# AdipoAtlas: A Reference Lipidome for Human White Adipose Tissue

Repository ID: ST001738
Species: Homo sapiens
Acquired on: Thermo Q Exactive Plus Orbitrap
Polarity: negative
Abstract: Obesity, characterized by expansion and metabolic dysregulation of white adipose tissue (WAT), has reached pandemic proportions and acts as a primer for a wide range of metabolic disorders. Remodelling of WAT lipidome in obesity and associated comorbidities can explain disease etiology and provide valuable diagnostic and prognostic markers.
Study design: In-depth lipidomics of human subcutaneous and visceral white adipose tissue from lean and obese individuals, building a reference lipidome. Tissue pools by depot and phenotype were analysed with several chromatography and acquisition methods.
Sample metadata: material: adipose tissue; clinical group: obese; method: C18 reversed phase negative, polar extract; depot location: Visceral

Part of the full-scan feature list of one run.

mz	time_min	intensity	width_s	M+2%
434.340	10.24	1.1e5	9	-
283.255	10.24	1.0e5	8	-
485.211	10.24	1.0e5	10	-
599.191	10.24	5.1e4	12	-
715.444	10.24	4.1e4	10	-
689.173	10.24	3.9e4	16	-
115.921	10.25	1.1e6	42	-
444.369	10.25	4.8e5	9	-
531.204	10.25	5.0e4	17	-
226.918	10.25	4.2e4	100	-
436.338	10.27	5.0e4	6	-
548.185	10.27	4.4e4	17	-
113.926	10.29	4.6e4	26	-
440.374	10.30	9.0e4	8	-
146.961	10.32	1.8e5	823	-
683.156	10.32	5.8e4	21	-
947.588	10.33	4.2e4	8	25
410.176	10.36	8.9e4	9	-
497.308	10.40	8.8e4	10	-
326.904	10.42	4.6e4	108	-
158.978	10.43	8.3e5	15	-
242.943	10.49	1.2e6	36	-
307.264	10.68	4.0e4	20	-
407.317	10.75	6.4e4	12	-
451.343	10.77	4.1e4	20	-
539.359	10.78	4.6e4	9	-
173.926	10.80	6.4e4	105	-
465.304	10.81	5.3e5	10	4
425.306	10.81	8.2e4	10	-
533.292	10.81	8.1e4	10	-
948.592	10.81	5.8e4	7	-
947.589	10.85	7.9e4	7	-
983.566	10.85	3.9e4	6	43
439.322	10.86	4.8e4	11	-
310.931	10.87	7.4e5	35	-
459.327	10.91	5.2e4	8	-
310.931	10.92	7.3e5	3	-
328.904	10.92	4.9e4	105	-
170.833	10.93	5.0e4	82	-
288.936	10.95	1.1e5	106	-
310.931	10.96	7.6e5	6	-
566.834	10.99	4.1e4	65	-
493.353	11.03	1.0e5	11	-
395.908	11.09	5.5e4	104	-
310.931	11.13	8.1e5	8	-
158.978	11.13	5.9e5	10	-
539.359	11.13	7.1e4	9	-
502.411	11.21	1.2e5	10	-
443.248	11.22	4.3e4	12	-
512.878	11.25	4.1e4	91	-
225.897	11.29	4.1e4	85	-
310.931	11.32	7.9e5	11	-
164.927	11.32	2.6e5	160	-
394.891	11.32	9.8e4	107	-
239.949	11.32	4.2e4	85	-
178.978	11.33	4.7e5	115	-
530.867	11.33	7.8e4	104	-
167.837	11.33	4.5e4	84	-
424.912	11.33	7.7e4	104	-
520.849	11.33	6.7e4	106	-
378.918	11.34	9.4e5	107	-
352.912	11.34	7.3e4	103	-
462.880	11.34	7.1e4	106	-
376.903	11.34	6.9e4	106	-
447.909	11.34	5.6e4	93	-
442.894	11.35	1.5e5	106	-
436.877	11.35	1.4e5	105	-
226.963	11.35	7.6e4	113	-
990.603	11.35	3.8e4	7	-
640.839	11.36	5.7e4	87	-
132.866	11.37	8.1e4	4	-
479.320	11.38	6.8e4	11	-
989.599	11.38	5.8e4	8	-
206.973	11.39	3.6e5	108	-
370.887	11.45	7.0e4	107	-
308.916	11.46	1.1e5	109	-
509.330	11.46	6.1e4	9	-
234.761	11.47	9.7e4	60	-
256.955	11.48	6.1e4	86	-
166.924	11.52	8.7e4	118	-
246.936	11.52	3.8e4	112	-
232.764	11.53	1.3e5	58	-
215.868	11.54	4.8e4	73	-
259.934	11.55	5.9e4	109	-
453.926	11.55	4.4e4	94	-
364.878	11.55	4.0e4	104	-
508.876	11.57	1.8e5	104	-
148.950	11.57	7.0e4	106	-
444.891	11.57	5.5e4	105	-
708.826	11.57	4.0e4	42	-
295.954	11.58	3.8e4	56	-
119.947	11.59	8.8e4	116	-
333.938	11.59	8.4e4	107	-
230.766	11.60	1.2e5	61	-
228.963	11.60	7.8e4	89	-
310.931	11.61	7.7e5	10	-
146.966	11.61	1.2e5	90	-
216.937	11.61	6.9e4	89	-
302.899	11.61	5.4e4	109	-
298.887	11.61	5.0e4	86	-
